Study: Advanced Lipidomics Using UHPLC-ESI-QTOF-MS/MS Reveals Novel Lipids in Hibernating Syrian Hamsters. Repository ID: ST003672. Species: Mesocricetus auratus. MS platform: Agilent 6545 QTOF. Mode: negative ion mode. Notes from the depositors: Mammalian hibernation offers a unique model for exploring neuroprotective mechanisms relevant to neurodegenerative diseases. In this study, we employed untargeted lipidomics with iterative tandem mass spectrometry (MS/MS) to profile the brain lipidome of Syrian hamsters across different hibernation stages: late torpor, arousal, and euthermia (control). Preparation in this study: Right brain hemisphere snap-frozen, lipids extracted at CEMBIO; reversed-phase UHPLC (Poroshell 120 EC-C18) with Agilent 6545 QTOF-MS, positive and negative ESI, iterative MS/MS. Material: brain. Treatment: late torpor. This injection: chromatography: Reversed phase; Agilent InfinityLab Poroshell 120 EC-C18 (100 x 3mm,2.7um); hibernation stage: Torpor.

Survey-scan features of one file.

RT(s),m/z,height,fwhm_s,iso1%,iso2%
560,846.791,1.0e3,11,66,-
560,237.081,6.5e2,82,-,-
561,590.512,9.4e2,11,-,-
561,642.445,7.3e2,9,45,-
561,694.471,7.6e2,10,66,-
561,846.594,7.3e2,16,-,-
562,608.524,2.0e3,10,43,31
562,582.525,1.6e3,7,38,-
562,822.599,1.1e3,15,-,-
562,904.573,7.3e2,17,-,-
562,838.491,6.6e2,17,-,-
563,744.554,1.3e3,13,-,-
563,646.552,7.3e2,11,-,-
563,1660.169,1.5e3,10,105,-
563,843.589,1.4e3,14,-,-
563,287.993,1.0e3,49,-,-
563,878.545,9.5e2,16,-,-
563,644.444,8.4e2,9,-,-
563,940.582,6.7e2,17,-,-
563,917.573,6.6e2,15,-,-
564,621.472,4.5e3,22,-,-
564,794.547,2.7e3,14,-,-
564,650.541,1.8e3,11,-,-
564,174.953,9.2e2,20,-,-
564,1578.166,3.4e3,9,98,61
564,690.507,1.3e3,10,-,-
564,923.578,1.1e3,18,67,-
565,1146.602,2.4e3,17,-,-
565,876.548,1.6e3,17,-,-
565,998.574,8.9e2,16,-,-
565,851.504,6.5e2,19,-,-
565,755.483,2.8e3,16,46,15
565,882.546,8.7e2,20,61,-
566,985.598,8.2e2,14,-,-
566,922.575,2.1e3,17,-,-
566,774.542,1.7e3,11,-,-
566,858.547,1.1e3,18,-,-
566,925.591,1.0e3,13,-,-
567,822.570,1.4e3,14,-,-
567,837.486,1.4e3,15,-,-
567,942.475,8.4e2,19,-,-
567,781.497,7.6e2,7,-,-
567,523.330,7.0e2,57,-,-
567,964.548,6.7e2,18,-,-
567,1188.588,7.7e2,17,-,-
568,859.468,2.5e3,17,50,-
568,507.353,1.9e3,54,-,-
568,1147.605,1.5e3,18,-,-
569,1004.578,1.7e3,15,41,-
569,958.552,8.2e2,16,-,-
569,941.471,1.4e3,18,-,-
570,751.546,8.1e2,12,-,-
570,930.544,7.5e2,9,76,-
571,848.541,1.7e3,11,53,-
571,723.519,1.1e3,12,-,-
572,622.478,1.8e3,8,-,-
572,814.559,1.8e3,34,-,-
572,145.050,9.1e2,4,-,-
572,223.023,7.8e2,14,-,-
574,760.528,2.7e3,9,46,18
574,1550.114,1.0e3,8,92,-
576,644.314,1.4e3,12,-,-
576,894.523,1.4e3,11,-,-
576,970.532,9.0e2,12,-,-
576,889.521,7.2e2,10,-,-
576,875.526,2.3e3,12,-,-
576,1582.083,1.2e3,7,101,53
576,815.563,9.2e2,35,-,-
576,562.311,7.0e2,9,-,-
577,291.199,3.7e3,22,-,-
577,1037.550,2.4e3,11,-,-
577,848.497,1.4e3,11,59,41
577,1604.065,1.2e3,8,104,-
577,994.536,9.4e2,13,70,-
577,584.293,1.6e3,8,-,-
577,912.534,1.3e3,10,62,-
577,1119.553,1.2e3,12,-,-
577,411.277,8.7e2,51,-,-
577,606.277,7.6e2,12,-,-
577,930.500,7.3e2,11,67,62
578,305.214,3.5e3,19,-,-
578,898.536,3.5e3,10,54,-
578,1062.541,9.5e2,10,52,-
578,270.251,7.3e2,19,-,-
578,1036.547,4.3e3,10,-,-
578,410.279,2.2e3,55,-,-
578,666.296,1.9e3,11,33,-
578,876.530,1.1e3,8,34,-
578,888.518,1.0e3,12,-,-
578,936.498,9.3e2,11,-,-
578,1606.072,7.7e2,7,-,-
579,744.598,2.1e3,11,-,-
579,961.608,1.3e3,9,45,-
579,1038.554,9.8e2,13,-,-
579,808.320,9.4e2,10,-,-
579,748.300,9.3e2,12,36,-
579,981.540,8.7e2,12,-,-
579,294.179,8.1e2,25,-,-
579,830.613,8.0e2,6,76,-
579,934.515,7.7e2,14,-,-
579,1076.539,7.1e2,11,-,-
579,1118.549,2.0e3,11,-,-
579,383.316,1.4e3,4,-,-
579,807.594,1.3e3,8,-,-
579,780.574,1.1e3,8,58,43
579,897.539,1.0e3,11,-,-
579,804.620,8.3e2,9,62,-
580,895.526,7.5e2,9,75,-
580,306.217,7.1e2,17,-,-
580,960.605,2.3e3,10,-,-
580,745.602,1.2e3,9,-,-
580,199.097,8.7e2,23,-,-
580,1042.607,7.5e2,8,-,-
580,1200.551,7.1e2,12,90,-
581,726.317,1.3e3,11,-,-
581,292.202,9.0e2,14,-,-
581,523.451,2.0e3,8,38,-
582,319.230,1.6e3,22,-,-
582,271.227,1.2e3,29,-,-
582,986.620,3.8e3,10,57,23
582,1008.609,1.6e3,15,66,-
582,1090.609,1.0e3,15,69,-
582,394.317,8.0e2,26,-,-
583,926.599,2.7e3,34,-,-
583,1068.623,1.2e3,8,47,-
583,963.535,7.8e2,10,-,-
583,800.529,1.2e3,9,-,-
583,908.624,1.1e3,8,-,-
583,601.513,1.0e3,7,37,-
584,824.521,8.1e2,9,49,-
584,736.527,8.5e2,10,54,-
585,880.528,2.6e3,11,49,-
585,927.611,1.5e3,17,-,-
585,962.532,1.3e3,11,-,-
585,1034.614,7.2e2,15,-,-
586,605.477,4.6e3,11,43,-
586,468.281,3.0e3,6,-,-
586,226.163,7.0e2,32,-,-
587,1033.615,1.6e3,8,-,-
587,581.394,1.2e3,51,-,-
587,816.554,2.0e3,10,59,-
587,952.613,1.1e3,10,36,-
589,951.612,2.8e3,10,-,-
589,1114.614,1.0e3,10,-,-
590,1032.611,2.0e3,11,-,-
591,876.622,7.2e2,8,-,-
593,593.019,1.6e3,17,-,-
593,429.014,1.3e3,14,-,-
593,748.528,4.3e3,9,60,-
594,151.995,2.9e3,103,-,-
594,756.598,2.1e3,9,51,21
594,143.991,1.3e3,11,-,-
594,830.530,1.1e3,10,-,-
594,675.021,7.8e2,21,-,-
594,724.528,2.0e3,10,52,-
594,146.968,1.1e3,14,-,-
594,170.832,9.3e2,13,-,-
594,551.011,8.6e2,16,-,-
595,816.619,8.4e2,6,-,-
595,102.974,8.0e2,11,-,-
595,382.375,7.3e2,4,-,-
595,168.835,7.1e2,9,-,-
595,265.007,6.7e2,22,-,-
596,439.320,8.0e2,15,-,-
597,792.630,1.7e3,9,35,-
597,228.938,1.3e3,13,-,-
597,116.972,9.0e2,14,-,-
597,172.830,8.4e2,12,-,-
598,595.541,4.5e3,20,45,-
598,427.017,9.8e2,12,-,-
598,806.590,9.5e2,12,-,-
598,894.615,9.3e2,19,75,-
598,306.995,7.1e2,7,-,-
598,791.627,3.2e3,10,-,-
599,873.629,9.2e2,7,-,-
601,906.544,3.4e3,12,51,20
601,517.298,1.4e3,19,-,-
602,988.546,1.5e3,10,58,-
602,451.328,1.2e3,48,-,-
602,1070.549,8.7e2,12,-,-
602,582.278,7.4e2,12,40,-
603,823.559,3.1e3,10,-,-
604,159.065,6.8e2,21,-,-
604,746.286,1.0e3,13,-,-
605,736.527,2.0e3,10,-,-
605,1176.551,1.1e3,15,-,-
605,667.299,7.3e2,13,-,-
605,827.517,6.6e2,13,-,-
605,664.282,1.1e3,15,-,-
605,299.258,8.5e2,11,-,-
605,933.534,7.6e2,6,-,-
606,305.214,3.1e3,17,-,-
606,1095.552,1.8e3,12,-,-
606,748.299,1.1e3,13,-,-
606,970.536,1.1e3,12,-,-
606,586.496,1.6e3,9,-,-
606,888.535,1.6e3,15,-,-
606,737.531,8.9e2,9,-,-
606,221.154,7.0e2,16,-,-
607,613.515,3.8e3,10,-,-
